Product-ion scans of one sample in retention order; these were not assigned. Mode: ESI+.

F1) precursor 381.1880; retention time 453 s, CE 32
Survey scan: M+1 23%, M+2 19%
Dominant (> 30 %): 319.1031	345.1198	363.1304	374.2641
Intermediate (10–30 %): 256.9550

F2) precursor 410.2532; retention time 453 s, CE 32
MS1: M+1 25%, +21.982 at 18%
Dominant (> 30 %): 234.1497	392.2262
Intermediate (10–30 %): 280.1565	346.2387	364.2502
Minor (≤ 10 %): 69.0696	205.1221	262.1504	374.2281

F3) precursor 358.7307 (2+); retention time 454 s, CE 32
Dominant (> 30 %): 86.0968	187.1445
Intermediate (10–30 %): 74.0603	84.0446	84.0807	101.0707	110.0712	130.0867	147.1128	215.1402	243.1355	260.1974	502.3270	584.4919

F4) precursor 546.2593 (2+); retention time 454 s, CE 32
Dominant (> 30 %): 84.0446	86.0964	110.0714	120.0811	129.1017	136.0764	186.1232	462.2948	712.3636
Intermediate (10–30 %): 84.0808	101.0709	201.1233	267.1347	712.8627

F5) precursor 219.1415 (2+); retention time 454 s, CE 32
Dominant (> 30 %): 132.0788	147.0841	153.0843	201.1307	205.0121	210.1364	219.1407
Intermediate (10–30 %): 126.0789	153.5852	159.0839	160.0927	187.0011	201.6328	210.6373

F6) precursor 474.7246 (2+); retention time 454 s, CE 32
Dominant (> 30 %): 144.0655	188.0710	189.0872	199.0712	217.0818	603.3262	732.3682
Intermediate (10–30 %): 84.0446	88.0390	102.0550	126.0550	159.0922	205.0975	733.3701

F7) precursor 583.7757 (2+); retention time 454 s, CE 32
Dominant (> 30 %): 110.0715	156.0770	212.1394	561.7808	562.2822
Intermediate (10–30 %): 113.0711	240.1344	532.2693	669.3307	784.3628	883.4271
Minor (≤ 10 %): 239.1505	583.7748	884.4279

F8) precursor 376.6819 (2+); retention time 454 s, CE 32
Dominant (> 30 %): 86.0964	110.0712	156.0763
Intermediate (10–30 %): 81.4941	88.0389	88.2520	116.5022	120.0816	195.0884	227.1385	253.1124	271.1318	454.2340	536.1094

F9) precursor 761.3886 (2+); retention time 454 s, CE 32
Dominant (> 30 %): 110.0715
Intermediate (10–30 %): 120.0812	129.1022	136.0760	743.8948	744.3914	761.3810
Minor (≤ 10 %): 185.1658	245.0765	266.1266	694.3469	694.8629	800.4216	800.9387

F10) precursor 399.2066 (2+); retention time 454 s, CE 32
Dominant (> 30 %): 83.7529	110.0717	201.1249	221.1037	227.7918	249.0976	430.1748

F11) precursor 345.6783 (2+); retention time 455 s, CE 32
Dominant (> 30 %): 58.4558	67.2135	74.7908	110.0713	117.2551	136.0756	195.0885	250.0464	296.9511

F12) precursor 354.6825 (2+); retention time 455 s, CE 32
Dominant (> 30 %): 110.0716	156.0768	227.1388
Intermediate (10–30 %): 86.0963	112.1122	136.0784	158.0930	209.1271	255.1359	336.1415	454.2420
Minor (≤ 10 %): 106.0498	231.1037	269.1671

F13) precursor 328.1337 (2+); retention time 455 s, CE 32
Dominant (> 30 %): 86.0964	328.1333
Intermediate (10–30 %): 84.0446	542.1739
Minor (≤ 10 %): 87.0987	132.1013	264.1030	271.0994	271.5899	282.0430	319.6194	411.0838	524.1735	543.1722

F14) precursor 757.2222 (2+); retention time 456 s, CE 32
Dominant (> 30 %): 110.0714
Intermediate (10–30 %): 120.0810	129.1021	136.0756
Minor (≤ 10 %): 111.0744	147.0777	209.0973	226.1198	245.0788	666.3226	765.3815	908.0995	931.1199	945.8109

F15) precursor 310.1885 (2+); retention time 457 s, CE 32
Dominant (> 30 %): 255.1778	278.1803	287.1859	310.1908
Intermediate (10–30 %): 110.0716	255.6771	264.1810	278.6803	287.6867	301.1824
Minor (≤ 10 %): 69.0704	264.6846	301.6846	302.8174

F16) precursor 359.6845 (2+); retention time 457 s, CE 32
Dominant (> 30 %): 86.0965	132.1022
Intermediate (10–30 %): 74.0601	119.0819	230.1141	345.1422
Minor (≤ 10 %): 84.0445	87.1004	102.0550	195.0766	244.0910	245.0767	358.1628	474.1823

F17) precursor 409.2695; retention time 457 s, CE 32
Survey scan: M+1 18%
Dominant (> 30 %): 409.2739
Intermediate (10–30 %): 262.1803	364.2482
Minor (≤ 10 %): 84.0807	86.0966	147.0808	148.0756	235.1701	244.1681	263.1639	280.1926	346.2390	363.2629	391.2254

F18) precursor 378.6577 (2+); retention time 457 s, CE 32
Dominant (> 30 %): 86.0964	300.1032	356.6447	378.6574
Intermediate (10–30 %): 267.0760	339.1339	357.1482
Minor (≤ 10 %): 74.0601	241.0605	264.1038	300.6028	322.1158	440.1017	599.2022

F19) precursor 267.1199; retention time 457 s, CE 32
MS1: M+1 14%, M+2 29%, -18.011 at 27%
Dominant (> 30 %): 267.1214
Minor (≤ 10 %): 84.9602	120.0815	193.0836

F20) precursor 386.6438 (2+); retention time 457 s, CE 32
Dominant (> 30 %): 86.0965	132.1020
Intermediate (10–30 %): 283.0500	364.6314	386.6429
Minor (≤ 10 %): 74.0600	212.0121	258.0178	309.0642	347.1132	355.0343	364.1337	365.1328	399.0598

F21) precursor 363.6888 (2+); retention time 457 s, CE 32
Dominant (> 30 %): 86.0965	195.0866
Intermediate (10–30 %): 110.0713	132.1020	167.0930	299.0963	353.0178	376.1606
Minor (≤ 10 %): 136.0769	178.0601	276.0950	281.0323	297.1874	345.6776

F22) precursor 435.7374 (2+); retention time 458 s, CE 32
Dominant (> 30 %): 72.0809	113.0712	212.1394	240.1335	403.2305	532.2727	631.3403
Intermediate (10–30 %): 70.0652	114.0552	152.0708	195.1131	201.1240	251.1390	405.7023

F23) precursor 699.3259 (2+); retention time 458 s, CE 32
Dominant (> 30 %): 110.0714	677.3307	677.8281
Intermediate (10–30 %): 101.0711	129.1028	201.1215	213.0992
Minor (≤ 10 %): 120.0810	136.0770	159.0931	302.7889	640.3470	642.8225	694.6003

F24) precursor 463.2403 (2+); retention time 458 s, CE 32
Dominant (> 30 %): 70.0656	72.0808	110.0713
Intermediate (10–30 %): 84.0810	418.3060

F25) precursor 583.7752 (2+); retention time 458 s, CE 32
Dominant (> 30 %): 110.0714	136.0753
Intermediate (10–30 %): 84.0445	86.0964	182.0809	209.1397	219.1133	263.1398	572.7689	573.0174	573.2661	681.3178
Minor (≤ 10 %): 162.0912	568.7589

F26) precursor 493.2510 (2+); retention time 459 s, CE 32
Dominant (> 30 %): 72.0809	113.0711	212.1395	240.1342	532.2737	647.2996	746.3686
Intermediate (10–30 %): 88.0395	114.0552	187.1080	195.1130	239.1508	251.1390	747.3696

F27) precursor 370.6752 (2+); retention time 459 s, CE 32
Dominant (> 30 %): 74.0598	84.0446	86.0963	119.0810	132.1021	511.2374
Intermediate (10–30 %): 154.0841	195.0766	230.1125	362.1636	370.6749	396.2068	496.1617	639.2896

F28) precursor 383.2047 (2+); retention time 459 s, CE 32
Dominant (> 30 %): 175.1187	225.0921	243.1026	311.0842	374.1983	383.2070	459.2184
Intermediate (10–30 %): 70.0651	116.0707	234.0983	286.1532	304.1603	365.1947	374.7032

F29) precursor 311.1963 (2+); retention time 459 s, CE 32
Dominant (> 30 %): 110.0715	256.1862	279.1875	288.1922	311.1977
Intermediate (10–30 %): 86.0964	156.0778	247.1757	256.6834	265.1906	279.6878	288.6930	302.1902
Minor (≤ 10 %): 265.6930

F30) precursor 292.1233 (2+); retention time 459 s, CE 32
Dominant (> 30 %): 86.0965	234.6100	292.1206	470.1565
Intermediate (10–30 %): 225.0191	235.1110	243.0294	355.1289
Minor (≤ 10 %): 284.0876	302.0977	338.1021	381.1030	453.1235	471.1484

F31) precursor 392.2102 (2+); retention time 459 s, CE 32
Dominant (> 30 %): 116.0707	120.0809	175.1203	243.1037	263.1404	277.1176	374.2014
Intermediate (10–30 %): 70.0657	136.0768	149.0244	150.0278	311.0869	383.2015	459.2209

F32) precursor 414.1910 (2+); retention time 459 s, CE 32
Dominant (> 30 %): 87.0552	201.1234	229.1181	343.1607
Intermediate (10–30 %): 86.0965	158.0925	186.0867	327.1614
Minor (≤ 10 %): 88.0387	141.1017	183.1138	201.0803	228.1322	282.1439

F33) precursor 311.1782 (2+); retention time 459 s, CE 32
Dominant (> 30 %): 256.1857	265.1916	279.1882	288.1931
Intermediate (10–30 %): 110.0713	247.1806	256.6849	265.6925	279.6866	288.6944	302.1898
Minor (≤ 10 %): 86.0966	156.0763	302.6932

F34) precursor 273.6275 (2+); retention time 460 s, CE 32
Dominant (> 30 %): 110.0714	156.0769	201.5706	202.9109	234.5942	255.6181	258.9001	264.6148	331.1227	456.1794
Intermediate (10–30 %): 55.0546	230.9076	259.9028	373.1760

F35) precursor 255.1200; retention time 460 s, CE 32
Dominant (> 30 %): 255.1227
Intermediate (10–30 %): 84.9597	116.0711	196.9211	223.0609	225.0436	227.0216	239.1503	240.9360	241.0381
Minor (≤ 10 %): 105.0337	237.1591

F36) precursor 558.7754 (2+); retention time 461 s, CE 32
Dominant (> 30 %): 120.0812	640.2805	850.4285
Intermediate (10–30 %): 84.0446	86.0964	110.0717	267.1339	320.6445	369.1684	411.7174	526.2427	641.2836	822.4132	851.4261

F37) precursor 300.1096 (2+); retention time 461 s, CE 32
Dominant (> 30 %): 86.0966	88.0396	132.1016	141.0923	211.1343	268.5975	277.1075	282.0546	302.0599
Intermediate (10–30 %): 284.0378	285.8589	291.5988	369.0861	397.0835

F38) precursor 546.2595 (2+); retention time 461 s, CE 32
Dominant (> 30 %): 87.0554	120.0813	186.0881	201.1234	229.1182	343.1608
Intermediate (10–30 %): 86.0965	158.0928	202.1264	344.1632	399.1976	414.1987	415.2021	825.3837

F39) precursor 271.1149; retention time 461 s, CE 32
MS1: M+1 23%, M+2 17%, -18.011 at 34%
Dominant (> 30 %): 86.0963	197.0800	200.9182	235.1438	256.9015	257.0216
Intermediate (10–30 %): 83.0006	84.9599	253.1588

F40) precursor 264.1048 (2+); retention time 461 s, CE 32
Dominant (> 30 %): 86.0965	264.1046
Intermediate (10–30 %): 206.5915	207.0840	215.5965	414.1180
Minor (≤ 10 %): 140.0022	255.0276	255.0979	255.5940	271.0950	299.0927	317.0998	412.1733

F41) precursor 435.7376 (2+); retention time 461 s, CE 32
Dominant (> 30 %): 72.0807	75.4137	86.0957	110.0710	112.7942	180.1008	212.1401	418.2430	631.3361

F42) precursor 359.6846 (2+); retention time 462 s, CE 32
Dominant (> 30 %): 86.0967	87.1003	217.0824	218.0852	245.0763	246.0808
Intermediate (10–30 %): 84.0444	88.0399	102.0550	136.0620	181.0601	182.0652	200.0748	247.0792

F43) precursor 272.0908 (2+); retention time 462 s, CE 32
Dominant (> 30 %): 86.0965
Intermediate (10–30 %): 88.0394	115.0751	240.0809	249.0873	257.9053	258.9008	298.9953
Minor (≤ 10 %): 69.0697	70.0288	192.5466	210.0731	230.9065	249.5886

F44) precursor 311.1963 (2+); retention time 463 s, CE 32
Dominant (> 30 %): 84.0439	84.0810	86.0964	110.0711	146.9743	197.1255	208.8817	218.8663	256.1863	259.3656	284.8789	288.1911	288.6987	296.9148

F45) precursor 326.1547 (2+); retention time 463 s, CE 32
Dominant (> 30 %): 86.0965	326.1534
Intermediate (10–30 %): 260.6066
Minor (≤ 10 %): 84.0447	84.0810	252.1002	296.0904	317.1507	317.6433	346.1069	364.1174	392.1139	410.1199	538.2156

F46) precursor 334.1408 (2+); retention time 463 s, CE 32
Dominant (> 30 %): 84.0446	86.0965	197.1286	312.0632	334.1415
Intermediate (10–30 %): 84.0807	129.0669	132.1021	284.0710	294.0531	311.1388	325.1320	536.1776
Minor (≤ 10 %): 268.5953

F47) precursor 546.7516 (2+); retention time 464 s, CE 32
Dominant (> 30 %): 86.0964	120.0813	159.0765	187.0718	201.1236	229.1181	318.1659	399.6915
Intermediate (10–30 %): 132.1016	267.1346	415.1830	537.8188	616.2227	826.3709

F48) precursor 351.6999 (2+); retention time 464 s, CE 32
Dominant (> 30 %): 72.0808	84.0446	84.0809	102.0545	110.0719	118.0864	130.0663	159.0908	269.1244	270.1579	286.1521
Intermediate (10–30 %): 129.1023	268.1406	279.1668

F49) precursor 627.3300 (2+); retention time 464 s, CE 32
Dominant (> 30 %): 110.0715	112.1124	120.0810	129.1024	136.0758	211.1804
Intermediate (10–30 %): 101.0709	102.0550	195.0872	239.1761	694.3620	751.0415	751.3660	757.0462

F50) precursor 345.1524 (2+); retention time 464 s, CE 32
Dominant (> 30 %): 84.0442	86.0963	272.1043	306.1381	306.6406	315.1432	320.0657	320.1438
Intermediate (10–30 %): 197.1275	322.1486	322.6609

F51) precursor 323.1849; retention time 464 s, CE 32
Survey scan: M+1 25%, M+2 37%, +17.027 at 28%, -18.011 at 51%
Dominant (> 30 %): 190.8728	208.8827	218.8693	305.1714	308.9319
Intermediate (10–30 %): 83.0486	119.1390	131.0854	206.8642	216.0764	220.8833	224.8798	258.8673

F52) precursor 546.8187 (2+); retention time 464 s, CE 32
Dominant (> 30 %): 86.0965	120.0814	159.0767	187.0716	201.1237	229.1182	318.1667
Intermediate (10–30 %): 132.1021	227.1391	399.6907	415.1828	546.8135	616.2332	826.3708

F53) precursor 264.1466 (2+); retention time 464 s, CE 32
Dominant (> 30 %): 86.0966	110.0720	232.1403	255.1429
Intermediate (10–30 %): 81.0699	116.0707	136.3626	156.0768	164.0754	206.5914	213.1122	215.6004	246.1373	255.6465

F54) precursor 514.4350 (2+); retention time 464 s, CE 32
Dominant (> 30 %): 84.0446	86.0965	110.0714	120.0809	129.1024	136.0759
Intermediate (10–30 %): 72.0809	74.0601	84.0808	101.0713	102.0551	195.0877	245.0761	694.3620

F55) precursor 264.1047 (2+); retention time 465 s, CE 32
Dominant (> 30 %): 110.0715	255.1406
Intermediate (10–30 %): 54.2640	81.0702	86.0959	119.4530	156.0793	213.1128	232.1402	246.1484	255.6424
Minor (≤ 10 %): 64.7880

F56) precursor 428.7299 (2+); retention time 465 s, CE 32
Dominant (> 30 %): 72.0809	212.1391	240.1348	403.2309	518.2520	617.3220
Intermediate (10–30 %): 70.0654	113.0708	152.0701	251.1400	274.1874	287.1329	398.6989	420.2167

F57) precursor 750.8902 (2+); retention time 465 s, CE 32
Dominant (> 30 %): 110.0715
Intermediate (10–30 %): 120.0812	129.1024	136.0759	266.1231	744.3939	801.4355
Minor (≤ 10 %): 249.1012	694.3605	694.8614	733.3522	744.8850	800.9443	913.4608

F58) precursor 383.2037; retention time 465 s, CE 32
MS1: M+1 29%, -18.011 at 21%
Dominant (> 30 %): 383.2049
Minor (≤ 10 %): 50.2859	63.2004	81.1580	110.0713	178.6753

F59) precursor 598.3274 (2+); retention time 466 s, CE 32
Dominant (> 30 %): 86.0966	129.1024	187.1441	688.3510	688.6815
Intermediate (10–30 %): 84.0808	110.0715	120.0810	197.1291	215.1394	598.3250	682.6844	688.0129	689.0135

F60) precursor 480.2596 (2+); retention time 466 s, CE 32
Dominant (> 30 %): 81.0702	84.0812	110.0720	238.1090	364.1835	367.2151	452.2996	462.2568
Intermediate (10–30 %): 86.0968	192.1087	238.0579	254.6873	302.7809	339.2182

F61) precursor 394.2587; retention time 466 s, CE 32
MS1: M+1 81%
Dominant (> 30 %): 394.2594
Minor (≤ 10 %): 82.9023	93.0696	151.0975	152.1082	266.1740	278.1752	376.2453

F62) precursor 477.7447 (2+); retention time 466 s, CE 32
Dominant (> 30 %): 86.0964	110.0715	156.0779	201.1235	561.0001	561.3247
Intermediate (10–30 %): 84.0804	88.0396	89.0594	129.1021	133.0857	301.1394	460.2793	555.3218

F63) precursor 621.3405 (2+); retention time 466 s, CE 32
Dominant (> 30 %): 129.1023	621.3411
Intermediate (10–30 %): 147.0765	186.1238	234.1083	240.1343
Minor (≤ 10 %): 86.0962	102.0550	130.0501	197.1287	419.2239	548.2722	595.3452	647.3370

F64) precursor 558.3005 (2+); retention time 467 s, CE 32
Dominant (> 30 %): 133.0609	187.0713	204.0980
Intermediate (10–30 %): 84.0446	86.0965	87.0553	101.0712	185.1650	813.4397
Minor (≤ 10 %): 110.0714	212.1031	213.1587	231.0971	700.3517

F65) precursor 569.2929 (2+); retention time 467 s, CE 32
Dominant (> 30 %): 84.0443	86.0964	101.0709	133.0610	185.1649	213.1600	797.3620	925.4271
Intermediate (10–30 %): 110.0716	201.1235	226.0793	454.2115	908.4144	926.4129

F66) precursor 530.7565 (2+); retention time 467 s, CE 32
Dominant (> 30 %): 86.0966	141.0660	159.0929	183.0771	188.0708	200.1028	205.0974	228.0979	521.7554	522.2455	530.7571	603.3279	732.3759	833.4145

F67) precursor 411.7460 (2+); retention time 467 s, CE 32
Dominant (> 30 %): 74.0602	84.0442	86.0965	193.0361	203.1037	231.0984	295.1747	393.2363	411.7467	592.3967
Intermediate (10–30 %): 102.0546	140.0706	394.2587	721.4364

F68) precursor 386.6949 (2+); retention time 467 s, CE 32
Dominant (> 30 %): 84.0444	86.0966	101.0714	132.1017	197.1287
Intermediate (10–30 %): 110.0717	129.0678	156.1030	169.1333	213.1254	241.1188	243.1327	257.1180	298.1400

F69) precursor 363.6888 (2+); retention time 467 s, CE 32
Dominant (> 30 %): 77.5247	84.0444	94.8474	110.0721	116.1919	195.0909	290.9930	677.7907

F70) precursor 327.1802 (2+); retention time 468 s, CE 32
Dominant (> 30 %): 89.0601	98.9842	120.0804	128.2277	133.0882	141.4745	156.0774	174.9914	272.6635

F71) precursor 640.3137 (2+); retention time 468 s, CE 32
Dominant (> 30 %): 640.3152
Intermediate (10–30 %): 120.0811	129.1025	631.8049
Minor (≤ 10 %): 110.0715	136.0760	233.1652	523.7648	524.2620	576.2868	631.3086	632.3060	765.7180	766.0483

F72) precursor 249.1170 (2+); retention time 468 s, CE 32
Dominant (> 30 %): 249.1165
Intermediate (10–30 %): 227.1042
Minor (≤ 10 %): 161.0652	174.0728	183.0772	189.0462	196.0879	205.0908	220.9063	227.6079	233.0681	234.9556	277.0962	321.1211

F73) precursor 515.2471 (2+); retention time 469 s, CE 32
Dominant (> 30 %): 72.0809	256.1280	532.2727	647.3003	746.3675
Intermediate (10–30 %): 86.0965	187.1079	212.1395	239.1022	239.1512	240.1362	284.1228	648.3060	747.3688

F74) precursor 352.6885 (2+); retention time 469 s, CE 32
Dominant (> 30 %): 52.1108	59.4992	69.7296	110.3775	115.4397	352.6931	354.9965	654.8112	682.3784	698.5950

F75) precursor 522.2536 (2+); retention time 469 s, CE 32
Dominant (> 30 %): 212.1397	240.1346	256.1286	284.1246	532.2734	661.3157	760.3835
Intermediate (10–30 %): 152.0710	201.1233	211.1072	229.1179	239.1021	662.3202	761.3866

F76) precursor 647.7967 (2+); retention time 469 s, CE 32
Dominant (> 30 %): 110.0716	120.0811	129.1023	136.0758	532.2791	596.7880	597.2866
Intermediate (10–30 %): 101.0707	102.0548	130.0493	186.1235	233.1640	639.3036	694.3551

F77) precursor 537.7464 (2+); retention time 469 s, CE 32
Dominant (> 30 %): 84.0448	86.0965	110.0715	120.0814	136.0760	515.2368	529.2633
Intermediate (10–30 %): 84.0803	129.1029	201.1239	315.1997	515.7258	529.5132	677.6705

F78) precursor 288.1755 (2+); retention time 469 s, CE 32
Dominant (> 30 %): 87.0549	217.6429	226.6490	227.1485	249.6522	461.3000
Intermediate (10–30 %): 64.5745	99.0082	99.0431	167.8873	209.1295	230.1364	240.6464	250.1519

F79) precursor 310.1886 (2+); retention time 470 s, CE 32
Dominant (> 30 %): 255.1784	278.1810	287.1860	310.1894
Intermediate (10–30 %): 110.0714	255.6781	264.1833	278.6790	287.6880	301.1823
Minor (≤ 10 %): 246.1738	264.6850	269.1754	301.6840

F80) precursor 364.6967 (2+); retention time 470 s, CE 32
Dominant (> 30 %): 110.0715	136.0756	195.0869	337.6843
Intermediate (10–30 %): 107.0862	167.0939	182.0820	299.2004	336.9337	338.1883	346.6886	347.1858	376.1600	617.3318

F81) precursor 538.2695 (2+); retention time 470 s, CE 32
Dominant (> 30 %): 84.0446	86.0967	110.0714
Intermediate (10–30 %): 84.0812	120.0812	129.1031	136.0763	201.1248	529.2637	529.5117	650.3096	677.6524	677.9928	684.3439

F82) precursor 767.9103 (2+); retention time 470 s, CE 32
Dominant (> 30 %): 110.0715	120.0809	129.1025	136.0760	235.1449	263.1398
Intermediate (10–30 %): 147.0766	185.1644	195.0867	226.1201	243.1415	460.2518	559.3140	694.3471

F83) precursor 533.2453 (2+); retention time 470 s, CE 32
Dominant (> 30 %): 511.2504	511.7513
Intermediate (10–30 %): 446.7304
Minor (≤ 10 %): 84.0441	86.0960	110.0713	120.0807	129.1028	136.0756	201.1243	212.1390	240.1374	489.7347	511.4231

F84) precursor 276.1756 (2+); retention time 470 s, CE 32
Dominant (> 30 %): 87.0553	214.6492	223.6542	237.6510
Intermediate (10–30 %): 72.9369	157.5956	187.1478	208.8833	215.1512	218.1343	218.8706	236.8797	244.0392	437.3018

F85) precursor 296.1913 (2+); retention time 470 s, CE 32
Dominant (> 30 %): 299.0616
Intermediate (10–30 %): 250.1826	273.1901	281.0524	281.9118	283.0308	296.1953
Minor (≤ 10 %): 130.0507	195.8747	201.8656	250.6854	251.8647	265.0220	273.6863

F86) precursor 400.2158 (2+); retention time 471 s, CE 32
Dominant (> 30 %): 84.0448	110.0717	111.0454	136.0760	188.1184	221.1027	249.0995	252.4922	275.1967	278.1756	302.8049	382.2026	391.2110	430.1705

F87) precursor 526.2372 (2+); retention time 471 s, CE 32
Dominant (> 30 %): 84.0443	86.0966	110.0716	504.2398	504.7429
Intermediate (10–30 %): 84.0809	101.0707	120.0804	129.1023	201.1242	209.1406	439.7199	521.5071	522.2757

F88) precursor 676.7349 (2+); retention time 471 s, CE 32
Dominant (> 30 %): 110.0714	120.0810	129.1023	136.0757	460.2798
Intermediate (10–30 %): 101.0707	195.0862	230.1143	379.2036	601.3539	672.3145	673.3149
Minor (≤ 10 %): 249.0999	672.5737

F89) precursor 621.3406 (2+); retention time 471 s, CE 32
Dominant (> 30 %): 86.0965	110.0715	129.1023	621.3386
Intermediate (10–30 %): 102.0548	120.0806	136.0753	147.0767	234.1077
Minor (≤ 10 %): 130.0497	185.1654	186.1245	195.0857	240.1352

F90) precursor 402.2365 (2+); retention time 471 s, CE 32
Dominant (> 30 %): 84.0808	402.2383
Intermediate (10–30 %): 110.0713	129.1026	426.2770	444.2827
Minor (≤ 10 %): 84.0444	130.0868	147.1132	195.0862	317.2114	393.2307	511.2939	529.3002

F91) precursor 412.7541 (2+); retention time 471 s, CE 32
Dominant (> 30 %): 74.0601	84.0448	86.0964	203.1026	231.0966	301.1393	394.2264	412.7545	594.4115	595.4190
Intermediate (10–30 %): 132.1009	140.0697	185.0916	723.4421

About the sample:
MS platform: Thermo Q Exactive HF-X Orbitrap
Run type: pooled QC
Sample: material: Seminal plasma; chromatography: Reversed phase; Acquity UPLC HSS T3 C18 (100 x 2.1mm, 1.8um)
Dataset: Sperm Environmental Epigenetics and Development Study (SEEDS)
